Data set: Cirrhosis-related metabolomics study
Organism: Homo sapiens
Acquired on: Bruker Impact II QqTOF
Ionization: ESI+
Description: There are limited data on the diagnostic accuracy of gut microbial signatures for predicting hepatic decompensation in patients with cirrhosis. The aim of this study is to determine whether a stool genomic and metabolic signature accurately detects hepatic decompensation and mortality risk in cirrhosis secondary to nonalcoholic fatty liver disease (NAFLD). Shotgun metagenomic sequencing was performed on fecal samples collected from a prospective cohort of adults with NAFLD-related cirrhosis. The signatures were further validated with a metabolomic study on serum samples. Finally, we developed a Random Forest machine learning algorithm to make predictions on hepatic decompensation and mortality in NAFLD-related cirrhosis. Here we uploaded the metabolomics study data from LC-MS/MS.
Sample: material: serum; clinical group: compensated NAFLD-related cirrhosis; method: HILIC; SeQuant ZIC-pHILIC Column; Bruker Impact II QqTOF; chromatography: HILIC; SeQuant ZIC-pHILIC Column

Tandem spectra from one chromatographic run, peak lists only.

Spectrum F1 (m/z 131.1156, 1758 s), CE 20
73.0649=100|86.0966=42

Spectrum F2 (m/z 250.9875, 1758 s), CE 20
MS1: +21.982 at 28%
196.9666=43|223.9770=100|241.9871=97|250.9886=51

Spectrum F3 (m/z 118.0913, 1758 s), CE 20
72.0810=100

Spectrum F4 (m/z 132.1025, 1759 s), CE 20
73.0646=100

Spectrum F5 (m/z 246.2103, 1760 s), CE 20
246.2070=100

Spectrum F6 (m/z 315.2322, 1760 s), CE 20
91.0546=100|315.2299=63

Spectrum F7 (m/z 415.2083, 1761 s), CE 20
119.0856=100

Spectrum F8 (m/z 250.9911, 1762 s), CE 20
196.9662=80|223.9757=100|241.9868=83|250.9877=62

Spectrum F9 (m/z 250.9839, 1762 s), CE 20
196.9655=71|223.9775=90|241.9867=100|250.9865=46

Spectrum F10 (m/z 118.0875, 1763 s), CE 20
72.0815=100

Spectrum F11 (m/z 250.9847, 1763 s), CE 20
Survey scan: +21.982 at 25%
196.9645=44|223.9767=100|241.9867=96|250.9877=59

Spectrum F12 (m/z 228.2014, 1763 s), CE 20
81.0699=61|83.0847=49|95.0860=100|109.1007=61

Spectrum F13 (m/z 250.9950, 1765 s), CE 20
196.9661=42|223.9771=100|241.9869=58

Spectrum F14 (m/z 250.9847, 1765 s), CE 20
196.9659=55|223.9771=100|241.9872=95|250.9876=62

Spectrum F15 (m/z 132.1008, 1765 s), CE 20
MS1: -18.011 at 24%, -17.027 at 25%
73.0651=100

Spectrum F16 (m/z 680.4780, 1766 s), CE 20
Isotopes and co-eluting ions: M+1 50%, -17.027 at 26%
607.3935=22|663.4515=100|664.4557=49

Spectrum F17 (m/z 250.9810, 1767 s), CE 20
196.9658=73|223.9781=94|241.9872=100

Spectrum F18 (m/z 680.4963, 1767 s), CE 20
607.3935=17|663.4540=100|664.4562=43|665.4578=15

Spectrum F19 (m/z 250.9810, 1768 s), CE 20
196.9654=54|223.9770=100|241.9865=80

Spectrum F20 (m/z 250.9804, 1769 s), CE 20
196.9672=38|223.9765=100|241.9863=51

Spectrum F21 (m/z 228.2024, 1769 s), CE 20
81.0701=87|95.0853=100|109.1009=76

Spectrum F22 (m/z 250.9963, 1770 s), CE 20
196.9666=71|223.9773=100|241.9872=93

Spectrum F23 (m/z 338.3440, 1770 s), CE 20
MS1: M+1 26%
90.0552=100

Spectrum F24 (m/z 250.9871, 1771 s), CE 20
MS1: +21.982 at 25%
196.9671=62|223.9772=100|241.9872=83|250.9862=65

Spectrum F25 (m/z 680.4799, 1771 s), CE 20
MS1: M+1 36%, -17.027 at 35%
607.3926=17|663.4548=100|664.4577=42

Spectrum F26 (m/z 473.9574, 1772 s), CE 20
464.9590=97|473.9566=100

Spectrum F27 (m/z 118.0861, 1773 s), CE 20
72.0807=100

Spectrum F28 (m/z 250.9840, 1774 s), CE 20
196.9653=49|223.9759=91|241.9873=100

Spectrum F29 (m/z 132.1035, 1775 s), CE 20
73.0647=100

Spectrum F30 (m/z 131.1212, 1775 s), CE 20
73.0653=100|86.0969=61

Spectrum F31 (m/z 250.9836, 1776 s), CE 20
196.9662=50|223.9769=77|241.9868=100

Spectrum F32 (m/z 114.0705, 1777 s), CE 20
114.0673=100

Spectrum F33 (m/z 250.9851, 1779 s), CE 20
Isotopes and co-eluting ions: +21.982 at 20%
196.9667=48|223.9759=100|241.9882=89|250.9869=56

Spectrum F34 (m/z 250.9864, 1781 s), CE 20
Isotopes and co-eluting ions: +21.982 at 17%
196.9661=54|223.9764=100|241.9886=84

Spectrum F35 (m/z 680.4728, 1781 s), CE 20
607.3972=17|663.4537=100|664.4574=47|665.4636=21

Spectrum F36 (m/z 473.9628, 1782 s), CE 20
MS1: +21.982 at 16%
473.9584=100

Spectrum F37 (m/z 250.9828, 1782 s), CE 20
196.9660=66|223.9772=100|241.9875=78

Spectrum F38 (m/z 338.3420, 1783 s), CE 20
90.0551=100

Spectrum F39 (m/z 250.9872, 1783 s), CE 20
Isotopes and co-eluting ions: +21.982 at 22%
196.9672=70|223.9770=64|241.9868=100|250.9868=52

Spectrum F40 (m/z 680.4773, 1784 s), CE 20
607.3937=22|663.4532=100|664.4614=44

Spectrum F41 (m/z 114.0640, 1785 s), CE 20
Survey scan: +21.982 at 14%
70.0658=100

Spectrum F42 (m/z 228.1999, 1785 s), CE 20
67.0542=43|81.0696=36|95.0859=100|109.1004=71

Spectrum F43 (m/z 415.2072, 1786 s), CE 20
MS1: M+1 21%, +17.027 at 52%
119.0854=100

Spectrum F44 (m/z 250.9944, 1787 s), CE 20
196.9660=79|223.9777=100|241.9868=91

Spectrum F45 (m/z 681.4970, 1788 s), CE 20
607.3937=27|663.4554=100|664.4569=65

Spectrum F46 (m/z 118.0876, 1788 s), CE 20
72.0815=100

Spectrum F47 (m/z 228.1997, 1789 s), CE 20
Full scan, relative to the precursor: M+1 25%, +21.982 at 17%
67.0541=47|81.0708=49|83.0853=54|95.0866=94|109.1021=100

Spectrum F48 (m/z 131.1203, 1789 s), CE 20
73.0647=100|86.0965=76

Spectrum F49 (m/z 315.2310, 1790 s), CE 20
91.0545=100|315.2304=69

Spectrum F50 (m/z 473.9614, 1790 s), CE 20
473.9594=100

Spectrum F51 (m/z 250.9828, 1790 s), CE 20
196.9671=69|223.9759=97|241.9889=100

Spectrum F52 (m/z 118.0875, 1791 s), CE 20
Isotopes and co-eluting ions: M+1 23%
72.0807=100

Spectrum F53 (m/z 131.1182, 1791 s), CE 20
73.0645=100|86.0959=83

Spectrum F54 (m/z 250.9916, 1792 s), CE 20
196.9656=73|223.9769=100|241.9878=79

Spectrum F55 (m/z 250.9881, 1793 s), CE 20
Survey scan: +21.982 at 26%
196.9665=40|223.9765=100|241.9870=90|250.9881=40

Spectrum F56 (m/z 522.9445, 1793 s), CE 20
272.9693=100

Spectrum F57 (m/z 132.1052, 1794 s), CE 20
73.0645=100|86.0974=35

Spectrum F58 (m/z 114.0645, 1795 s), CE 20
114.0669=100

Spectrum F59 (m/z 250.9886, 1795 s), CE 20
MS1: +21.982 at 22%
196.9660=50|223.9766=100|241.9861=79|250.9876=46

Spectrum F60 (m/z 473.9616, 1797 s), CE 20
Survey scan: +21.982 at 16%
464.9579=74|473.9603=100

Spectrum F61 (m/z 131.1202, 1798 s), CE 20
73.0652=100|86.0964=73

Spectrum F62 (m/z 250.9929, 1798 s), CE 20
196.9668=61|223.9762=95|241.9881=100

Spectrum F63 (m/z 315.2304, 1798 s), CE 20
91.0543=100|315.2326=66

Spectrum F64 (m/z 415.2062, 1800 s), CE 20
119.0857=100

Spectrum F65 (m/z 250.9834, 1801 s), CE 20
196.9675=56|223.9763=100|241.9874=97|250.9874=61

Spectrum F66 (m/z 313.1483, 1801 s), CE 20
91.0544=100

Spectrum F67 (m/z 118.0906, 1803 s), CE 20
72.0809=100

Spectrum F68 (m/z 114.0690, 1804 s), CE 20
114.0648=100

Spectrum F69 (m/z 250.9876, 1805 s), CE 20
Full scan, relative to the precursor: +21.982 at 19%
196.9667=100|223.9757=91|241.9871=91|250.9880=85

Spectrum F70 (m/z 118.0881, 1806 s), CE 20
72.0808=100

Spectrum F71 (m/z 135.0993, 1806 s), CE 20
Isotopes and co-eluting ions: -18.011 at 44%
73.0646=100

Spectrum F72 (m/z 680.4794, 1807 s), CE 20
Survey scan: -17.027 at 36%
607.3927=26|663.4528=100|664.4576=47

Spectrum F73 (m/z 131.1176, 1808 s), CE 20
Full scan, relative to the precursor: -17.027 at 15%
73.0644=88|86.0962=100

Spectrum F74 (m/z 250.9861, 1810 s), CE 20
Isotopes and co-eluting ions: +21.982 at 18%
196.9658=43|223.9764=100|241.9882=75|250.9880=40

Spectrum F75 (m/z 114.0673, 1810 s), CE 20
70.0654=100|114.0663=100

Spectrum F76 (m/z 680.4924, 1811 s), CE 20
607.3936=20|663.4557=100|664.4597=48

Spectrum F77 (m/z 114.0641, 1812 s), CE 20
114.0672=100

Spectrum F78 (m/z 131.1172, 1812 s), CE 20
73.0650=88|86.0961=100

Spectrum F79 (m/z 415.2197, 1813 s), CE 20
119.0862=100

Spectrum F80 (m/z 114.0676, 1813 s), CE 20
70.0648=100

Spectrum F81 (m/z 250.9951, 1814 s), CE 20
196.9669=81|223.9778=93|241.9874=100

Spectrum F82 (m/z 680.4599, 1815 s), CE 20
607.3910=23|663.4545=100|664.4543=48

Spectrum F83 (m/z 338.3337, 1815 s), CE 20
90.0562=100

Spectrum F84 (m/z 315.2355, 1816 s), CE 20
91.0541=100

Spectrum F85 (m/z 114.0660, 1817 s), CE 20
70.0655=100

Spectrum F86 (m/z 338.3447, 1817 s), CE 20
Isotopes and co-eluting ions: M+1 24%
90.0554=86|338.3448=100

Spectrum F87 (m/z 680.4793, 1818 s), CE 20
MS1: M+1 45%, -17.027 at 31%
607.3943=16|663.4561=100|664.4612=55|665.4592=11

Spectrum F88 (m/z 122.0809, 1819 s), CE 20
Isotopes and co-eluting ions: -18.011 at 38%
122.0962=100

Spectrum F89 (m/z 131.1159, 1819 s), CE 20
86.0967=100

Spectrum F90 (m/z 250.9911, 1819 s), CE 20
196.9674=53|223.9771=84|241.9874=100|250.9871=29

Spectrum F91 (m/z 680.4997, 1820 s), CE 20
607.3898=20|663.4541=100|664.4606=47|665.4697=13
